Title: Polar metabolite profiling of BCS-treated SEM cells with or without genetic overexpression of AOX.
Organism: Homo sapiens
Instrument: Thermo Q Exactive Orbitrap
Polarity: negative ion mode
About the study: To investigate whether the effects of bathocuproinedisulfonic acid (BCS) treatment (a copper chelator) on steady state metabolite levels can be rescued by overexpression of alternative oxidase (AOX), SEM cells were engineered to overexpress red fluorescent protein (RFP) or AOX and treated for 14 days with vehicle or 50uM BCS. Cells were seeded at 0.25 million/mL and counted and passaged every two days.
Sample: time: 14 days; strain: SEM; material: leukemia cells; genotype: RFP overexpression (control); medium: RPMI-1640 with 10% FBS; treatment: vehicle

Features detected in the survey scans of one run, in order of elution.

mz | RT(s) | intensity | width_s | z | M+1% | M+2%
125.994 | 692 | 6.8e4 | 21 | - | - | -
154.996 | 692 | 6.7e4 | 12 | - | - | -
426.069 | 693 | 4.7e5 | 21 | 1 | 14 | 4
402.011 | 693 | 1.8e5 | 12 | - | - | -
277.056 | 693 | 6.8e4 | 28 | - | - | -
517.996 | 693 | 6.7e4 | 26 | - | - | -
93.019 | 695 | 9.5e4 | 55 | - | - | -
89.024 | 696 | 7.8e5 | 23 | - | - | -
117.019 | 696 | 7.1e5 | 89 | 1 | 4 | -
198.059 | 696 | 1.3e5 | 6 | - | - | -
385.062 | 696 | 1.1e5 | 21 | - | - | -
187.097 | 696 | 1.1e5 | 69 | - | - | -
284.041 | 696 | 6.4e4 | 28 | - | - | -
106.996 | 698 | 7.2e5 | 12 | - | - | -
99.009 | 698 | 5.6e5 | 378 | - | - | -
87.009 | 698 | 4.4e5 | 9 | - | - | -
367.052 | 698 | 2.4e5 | 26 | 1 | 16 | -
168.981 | 698 | 1.1e5 | 11 | - | - | -
185.986 | 698 | 7.5e4 | 18 | - | - | -
100.040 | 698 | 6.6e4 | 43 | - | - | -
306.985 | 699 | 5.7e5 | 3 | - | - | -
257.981 | 699 | 3.3e5 | 3 | - | - | -
197.976 | 699 | 2.8e5 | 8 | - | - | -
126.020 | 699 | 1.0e5 | 15 | - | - | -
163.113 | 699 | 7.4e4 | 67 | - | - | -
99.045 | 699 | 6.8e4 | 64 | - | - | -
111.009 | 701 | 7.4e5 | 31 | - | - | -
643.119 | 701 | 1.6e5 | 11 | 1 | 28 | -
219.968 | 701 | 1.2e5 | 18 | - | - | -
744.086 | 701 | 8.5e4 | 11 | - | - | -
312.007 | 702 | 3.6e5 | 13 | - | - | -
313.004 | 702 | 1.3e6 | 16 | 1 | 8 | 3
390.981 | 702 | 8.5e5 | 12 | 1 | 13 | 7
197.995 | 702 | 3.6e5 | 28 | - | - | -
108.004 | 702 | 2.5e5 | 31 | - | - | -
112.988 | 702 | 2.5e5 | 6 | - | - | -
389.985 | 702 | 2.1e5 | 10 | - | - | -
197.971 | 702 | 7.7e4 | 15 | - | - | -
392.052 | 702 | 6.4e4 | 10 | - | - | -
257.981 | 703 | 3.2e5 | 3 | 1 | 15 | 25
